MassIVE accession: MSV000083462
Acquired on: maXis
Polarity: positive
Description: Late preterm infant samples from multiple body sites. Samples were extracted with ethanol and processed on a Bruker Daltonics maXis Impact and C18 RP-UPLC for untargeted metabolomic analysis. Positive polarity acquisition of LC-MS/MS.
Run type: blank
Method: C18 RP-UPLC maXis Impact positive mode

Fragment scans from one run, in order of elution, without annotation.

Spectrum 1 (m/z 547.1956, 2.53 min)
{149.0595, 2}
{233.0792, 14}
{234.0815, 3}
{285.0782, 1}
{337.0124, 1}
{337.1053, 100}
{338.1083, 18}
{339.1112, 2}

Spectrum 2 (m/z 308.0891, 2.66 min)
{65.0390, 5}
{81.0479, 2}
{92.0504, 5}
{93.0347, 16}
{95.0601, 9}
{96.0697, 16}
{105.0340, 4}
{107.0613, 5}
{108.0446, 16}
{120.0438, 47}
{121.0483, 5}
{122.0699, 9}
{123.0794, 60}
{124.0868, 100}
{125.0870, 7}
{136.0397, 33}
{138.0535, 4}
{148.0519, 54}
{149.0547, 9}
{184.0066, 39}
{185.0099, 8}
{186.0025, 3}
{186.0331, 14}
{204.0080, 4}
{204.0441, 74}
{205.0466, 7}
{206.0420, 4}
{213.1139, 13}
{214.1135, 3}
{241.1086, 63}
{242.1097, 6}
{289.0747, 3}
{308.0886, 12}

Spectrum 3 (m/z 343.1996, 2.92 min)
{81.0694, 3}
{84.0806, 3}
{101.0256, 5}
{102.0923, 9}
{105.0338, 84}
{106.0376, 10}
{123.1169, 20}
{143.0951, 10}
{145.0506, 38}
{162.0758, 3}
{163.0761, 100}
{164.0816, 10}
{202.1080, 81}
{203.1112, 7}
{215.0237, 4}
{228.1245, 6}
{243.1461, 7}
{283.0283, 2}
{284.1909, 2}
{285.0645, 3}
{324.2162, 5}
{341.2479, 3}

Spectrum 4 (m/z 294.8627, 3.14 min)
{81.0700, 18}
{84.0801, 22}
{85.0655, 10}
{99.0451, 22}
{102.0917, 96}
{103.0954, 6}
{105.0340, 13}
{115.0385, 16}
{123.0964, 5}
{123.1173, 84}
{126.0562, 11}
{128.1080, 12}
{143.0948, 33}
{145.0497, 73}
{146.0513, 6}
{156.1033, 13}
{159.0662, 36}
{160.9905, 6}
{179.0033, 10}
{193.1404, 10}
{197.0120, 18}
{202.1082, 100}
{203.1100, 12}
{215.0234, 16}
{216.1249, 60}
{227.1406, 6}
{228.1252, 6}
{245.1489, 13}
{284.1886, 7}

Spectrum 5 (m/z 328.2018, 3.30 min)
{81.0700, 6}
{82.0747, 3}
{84.0807, 6}
{99.0469, 7}
{102.0889, 7}
{105.0340, 45}
{123.1169, 11}
{143.0940, 17}
{145.0509, 37}
{149.0603, 100}
{159.0638, 8}
{162.0798, 4}
{202.1073, 64}
{203.1087, 7}
{215.0229, 5}
{216.1249, 15}

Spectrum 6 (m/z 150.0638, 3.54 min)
{77.0254, 3}
{77.0403, 16}
{95.0503, 42}
{96.0446, 3}
{105.0361, 100}
{106.0395, 10}
{122.0187, 3}
{150.0632, 5}

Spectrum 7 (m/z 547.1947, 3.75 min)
{105.0336, 1}
{149.0576, 1}
{233.0781, 17}
{234.0831, 3}
{285.0651, 1}
{337.0089, 1}
{337.0379, 2}
{337.1054, 100}
{338.1101, 19}
{339.1115, 2}

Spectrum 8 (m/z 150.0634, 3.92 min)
{77.0398, 20}
{95.0509, 27}
{96.0389, 3}
{105.0359, 100}
{106.0464, 10}

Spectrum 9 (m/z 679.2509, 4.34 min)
{337.0161, 1}
{337.1052, 50}
{338.1068, 10}
{339.1180, 2}
{365.1370, 100}
{366.1391, 21}
{367.1423, 3}

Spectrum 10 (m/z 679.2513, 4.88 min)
{243.0989, 1}
{337.1044, 59}
{338.1085, 12}
{365.1367, 100}
{366.1390, 24}
{367.1422, 3}

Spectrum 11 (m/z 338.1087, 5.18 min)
{105.0331, 37}
{197.0126, 13}
{215.0205, 17}
{267.0551, 16}
{331.2162, 11}
{338.1098, 100}

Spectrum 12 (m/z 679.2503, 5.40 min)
{337.1044, 51}
{338.1090, 10}
{339.1091, 2}
{365.1364, 100}
{366.1393, 28}
{367.1425, 4}

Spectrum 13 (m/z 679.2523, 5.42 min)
{243.0971, 2}
{337.1057, 49}
{338.1068, 11}
{339.1156, 2}
{365.1360, 100}
{366.1403, 20}
{367.1438, 3}
{391.0893, 2}

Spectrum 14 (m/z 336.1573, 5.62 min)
{105.0345, 46}
{124.1123, 73}
{136.0528, 100}
{138.0490, 11}
{149.0605, 47}
{150.0639, 14}
{151.0644, 12}
{160.9925, 12}
{179.0049, 13}
{197.0114, 32}
{215.0218, 37}
{233.0333, 9}
{267.0545, 9}

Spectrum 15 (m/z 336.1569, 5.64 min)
{105.0341, 100}
{106.0419, 12}
{123.1179, 12}
{124.1125, 39}
{131.0017, 20}
{136.0538, 90}
{138.0490, 37}
{149.0593, 48}
{150.0651, 18}
{179.0003, 23}
{197.0148, 14}
{215.0239, 66}

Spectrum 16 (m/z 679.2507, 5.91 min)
{243.0987, 1}
{337.1058, 51}
{338.1089, 9}
{339.1085, 1}
{365.1366, 100}
{366.1419, 21}
{367.1422, 3}
{391.0920, 2}
{407.0563, 1}

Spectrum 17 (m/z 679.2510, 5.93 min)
{337.1049, 53}
{338.1098, 10}
{339.1082, 1}
{365.1360, 100}
{366.1400, 18}
{367.1415, 3}
{391.0848, 1}
{437.1949, 1}
{438.1916, 1}

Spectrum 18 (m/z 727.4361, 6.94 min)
{89.0601, 3}
{102.0685, 4}
{121.0669, 5}
{133.0845, 6}
{144.0769, 6}
{165.0926, 3}
{166.0910, 9}
{177.1111, 9}
{188.0982, 5}
{247.2029, 12}
{291.2305, 7}
{434.0809, 6}
{724.4260, 5}
{724.9338, 8}
{727.4366, 100}

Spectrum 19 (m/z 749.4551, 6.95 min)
{89.0616, 11}
{133.0857, 19}
{135.0898, 5}
{144.0772, 8}
{177.1116, 12}
{188.1042, 5}
{247.2072, 10}
{291.2345, 10}
{337.1035, 6}
{373.0794, 7}
{451.2338, 8}
{495.2470, 5}
{664.0449, 5}
{746.4454, 9}
{746.9504, 7}
{747.4558, 10}
{749.4509, 100}

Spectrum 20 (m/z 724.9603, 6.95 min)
{87.0444, 32}
{89.0603, 35}
{102.0673, 27}
{133.0855, 100}
{144.0759, 25}
{147.0819, 30}
{165.0902, 37}
{177.1127, 63}
{247.2066, 61}
{291.2359, 54}
{337.1058, 48}
{365.1439, 39}
{407.0536, 39}
{451.2384, 33}

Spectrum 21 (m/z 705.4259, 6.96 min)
{89.0606, 6}
{102.0666, 3}
{133.0874, 9}
{177.1119, 6}
{247.2081, 8}
{291.2344, 6}
{337.1077, 4}
{365.1362, 37}
{366.1419, 7}
{389.0512, 3}
{391.0408, 3}
{407.0580, 18}
{407.2037, 5}
{408.0545, 4}
{409.0524, 12}
{451.2282, 3}
{702.4153, 9}
{703.4177, 3}
{705.4221, 100}

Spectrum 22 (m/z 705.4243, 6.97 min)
{89.0607, 12}
{121.0644, 4}
{133.0857, 11}
{147.0805, 4}
{166.0901, 6}
{177.1151, 8}
{188.1066, 4}
{197.0133, 5}
{247.2074, 15}
{267.0564, 4}
{291.2368, 9}
{337.1077, 12}
{365.1358, 58}
{366.1456, 17}
{389.0504, 6}
{405.0121, 4}
{407.0593, 43}
{407.2017, 9}
{408.0679, 7}
{409.0550, 11}
{702.4187, 5}
{702.9228, 7}
{705.4263, 100}

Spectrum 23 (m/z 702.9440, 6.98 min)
{89.0593, 18}
{133.0853, 43}
{144.0777, 13}
{166.0925, 19}
{177.1125, 22}
{247.2095, 31}
{248.2070, 15}
{291.2305, 15}
{337.1107, 20}
{365.1354, 100}
{389.0495, 13}
{391.0931, 17}
{407.0543, 81}
{407.2058, 15}
{408.0602, 28}
{409.0604, 13}

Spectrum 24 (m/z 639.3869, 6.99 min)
{121.0661, 4}
{133.0868, 10}
{177.1125, 4}
{210.1201, 4}
{247.2098, 6}
{291.2413, 5}
{337.1081, 5}
{451.2231, 4}
{636.3713, 19}
{636.8813, 8}
{639.3852, 100}

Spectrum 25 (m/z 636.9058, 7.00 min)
{87.0469, 45}
{89.0596, 58}
{121.0642, 51}
{133.0850, 100}
{144.0774, 87}
{165.0920, 70}
{166.0899, 42}
{177.1108, 50}
{247.2071, 61}
{291.2343, 75}
{337.1080, 93}
{391.0889, 42}
{407.0548, 43}
{407.2060, 57}
{451.2318, 52}
{485.0878, 42}
{635.3328, 99}

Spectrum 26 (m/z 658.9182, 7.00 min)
{133.0850, 100}
{177.1130, 86}
{247.2096, 65}
{337.1101, 61}
{391.0959, 66}
{407.0629, 86}

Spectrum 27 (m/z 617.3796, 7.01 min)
{89.0592, 6}
{133.0855, 5}
{147.0815, 4}
{285.0685, 6}
{289.9451, 4}
{291.2307, 6}
{309.9496, 7}
{331.9492, 6}
{337.1059, 39}
{338.1058, 7}
{349.9621, 5}
{351.9593, 6}
{353.9607, 4}
{365.1335, 4}
{391.9773, 4}
{393.9737, 15}
{395.9673, 6}
{407.0517, 5}
{413.9783, 14}
{414.9625, 4}
{415.9760, 11}
{455.9850, 18}
{457.9901, 9}
{475.9939, 29}
{477.9905, 29}
{540.0046, 78}
{558.0162, 29}
{614.3602, 10}
{614.8683, 8}
{615.3599, 6}
{617.3709, 100}

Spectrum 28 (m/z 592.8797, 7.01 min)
{133.0875, 95}
{144.0786, 94}
{166.0903, 72}
{177.1141, 68}
{247.2033, 82}
{291.2304, 100}
{451.2282, 72}

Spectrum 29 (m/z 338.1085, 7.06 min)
{105.0340, 48}
{338.1079, 100}

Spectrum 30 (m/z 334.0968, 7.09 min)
{95.0513, 3}
{105.0342, 27}
{106.0378, 6}
{149.0163, 3}
{149.0604, 100}
{150.0636, 9}
{179.0024, 3}
{197.0153, 9}
{215.0255, 7}
{267.0565, 3}

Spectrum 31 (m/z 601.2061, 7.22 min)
{133.0872, 6}
{149.0603, 5}
{215.0228, 5}
{233.0805, 19}
{234.0825, 5}
{337.1037, 5}
{365.1379, 4}
{381.0950, 31}
{407.0525, 12}
{409.0549, 7}
{415.2539, 7}
{479.1673, 13}
{480.1769, 6}
{601.2088, 100}

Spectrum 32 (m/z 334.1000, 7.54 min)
{105.0337, 30}
{106.0353, 4}
{149.0125, 3}
{149.0602, 100}
{150.0634, 9}
{215.0230, 14}
{332.3345, 3}

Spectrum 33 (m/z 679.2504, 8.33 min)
{337.0337, 1}
{337.1051, 49}
{338.1090, 9}
{339.1104, 2}
{365.1371, 100}
{366.1396, 20}
{367.1447, 3}
{538.5179, 2}

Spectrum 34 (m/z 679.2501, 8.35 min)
{184.0757, 1}
{243.0974, 1}
{337.1046, 55}
{338.1091, 10}
{339.1055, 1}
{365.1365, 100}
{366.1405, 20}
{367.1390, 2}
{535.4767, 2}
{538.5193, 2}

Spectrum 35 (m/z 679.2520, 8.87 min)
{337.0439, 2}
{337.1050, 49}
{338.1085, 10}
{339.1082, 1}
{365.1364, 100}
{366.1404, 24}
{367.1407, 3}
{535.4727, 2}

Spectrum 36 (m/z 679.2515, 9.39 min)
{109.1022, 1}
{268.2645, 1}
{337.1042, 47}
{338.1109, 9}
{339.1075, 1}
{365.0724, 3}
{365.1368, 100}
{366.1404, 22}
{367.1451, 2}
{537.4924, 13}
{538.4941, 7}

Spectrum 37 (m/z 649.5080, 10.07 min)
{95.0853, 1}
{107.0858, 1}
{121.1019, 3}
{135.1176, 2}
{189.0093, 1}
{217.0358, 1}
{237.1167, 1}
{245.0330, 2}
{247.2440, 2}
{262.2509, 2}
{264.2680, 5}
{265.2556, 3}
{266.2562, 1}
{282.2813, 2}
{337.1050, 100}
{338.1083, 14}
{339.1112, 2}
{339.2896, 11}
{340.2899, 3}
{355.1901, 1}
{357.1922, 2}
{385.2582, 1}
{413.2227, 4}
{414.2245, 1}
{415.2151, 3}
{628.6036, 1}

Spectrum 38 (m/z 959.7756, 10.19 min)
{109.1027, 2}
{121.1021, 4}
{123.1185, 3}
{135.1181, 8}
{247.2425, 6}
{265.2545, 23}
{266.2497, 3}
{337.1653, 3}
{339.1833, 10}
{339.2894, 100}
{340.2944, 23}
{341.3013, 6}
{357.1973, 3}
{385.2601, 10}
{385.7580, 4}
{386.2633, 5}
{413.1744, 2}
{413.2192, 28}
{414.2229, 7}
{415.2190, 11}
{416.2160, 5}
{517.3806, 13}
{517.8835, 8}
{518.3808, 8}
{519.3836, 3}
{603.5320, 5}
{604.5389, 3}
{649.5093, 7}
{650.0015, 10}
{650.5099, 4}
{651.0077, 3}
{677.4658, 42}
{678.4702, 26}
{679.4675, 18}
{680.4646, 9}
{681.4534, 3}

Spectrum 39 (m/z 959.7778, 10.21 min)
{95.0853, 6}
{109.0985, 5}
{135.1169, 7}
{247.2425, 5}
{265.2539, 19}
{266.2595, 7}
{337.1683, 3}
{337.2747, 3}
{339.1825, 7}
{339.2903, 100}
{340.2940, 21}
{341.1823, 5}
{341.3028, 3}
{357.1979, 5}
{385.2569, 8}
{385.7631, 5}
{386.2611, 7}
{386.7575, 3}
{413.2244, 23}
{414.2263, 5}
{415.2132, 11}
{517.3854, 9}
{517.8865, 11}
{518.3843, 4}
{518.8782, 3}
{603.5333, 4}
{649.5060, 5}
{650.0107, 6}
{650.4802, 5}
{650.5101, 6}
{675.4569, 3}
{677.4630, 30}
{678.4682, 14}
{679.4607, 16}
{680.4665, 11}
{681.4554, 3}

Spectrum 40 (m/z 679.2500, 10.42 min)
{243.0972, 1}
{337.1053, 47}
{338.1090, 8}
{365.0598, 2}
{365.1368, 100}
{366.1392, 23}
{367.1441, 4}
{664.6323, 2}
